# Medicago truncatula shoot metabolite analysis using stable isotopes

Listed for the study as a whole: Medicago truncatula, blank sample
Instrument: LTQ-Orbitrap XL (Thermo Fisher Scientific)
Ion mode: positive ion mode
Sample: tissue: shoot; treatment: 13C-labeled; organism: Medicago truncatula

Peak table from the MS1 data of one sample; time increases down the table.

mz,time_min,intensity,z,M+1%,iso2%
246.101,7.16,3.0e5,-,-,-
213.070,7.16,2.8e5,-,-,-
227.069,7.16,2.3e5,-,-,-
212.067,7.16,2.3e5,-,-,-
214.074,7.16,2.1e5,-,-,-
269.134,7.16,2.0e5,-,-,-
254.066,7.16,1.8e5,-,-,-
231.083,7.16,1.6e5,-,-,-
230.079,7.16,1.6e5,-,-,-
243.128,7.16,1.5e5,-,-,-
113.133,7.16,1.4e5,-,-,-
226.066,7.16,1.4e5,-,-,-
229.076,7.16,1.2e5,-,-,-
180.125,7.18,6.5e5,-,-,-
235.132,7.18,5.5e5,-,-,-
240.087,7.18,5.0e5,-,-,-
179.121,7.18,4.6e5,-,-,-
193.071,7.18,4.5e5,-,-,-
238.080,7.18,4.1e5,-,-,-
255.058,7.18,3.4e5,-,-,-
339.170,7.18,3.4e5,-,-,-
340.174,7.18,3.3e5,-,-,-
178.118,7.18,2.8e5,-,-,-
237.077,7.18,2.6e5,-,-,-
233.064,7.18,2.6e5,-,-,-
254.054,7.18,2.5e5,-,-,-
244.058,7.18,2.4e5,-,-,-
256.061,7.18,2.3e5,-,-,-
245.062,7.18,2.2e5,-,-,-
338.167,7.18,2.2e5,-,-,-
330.140,7.18,2.1e5,-,-,-
224.087,7.18,1.8e5,-,-,-
243.055,7.18,1.4e5,-,-,-
233.125,7.21,4.8e5,-,-,-
197.084,7.21,4.1e5,-,-,-
341.177,7.21,3.3e5,-,-,-
152.082,7.21,3.2e5,-,-,-
330.146,7.21,2.8e5,-,-,-
153.086,7.21,2.8e5,-,-,-
232.121,7.21,2.8e5,-,-,-
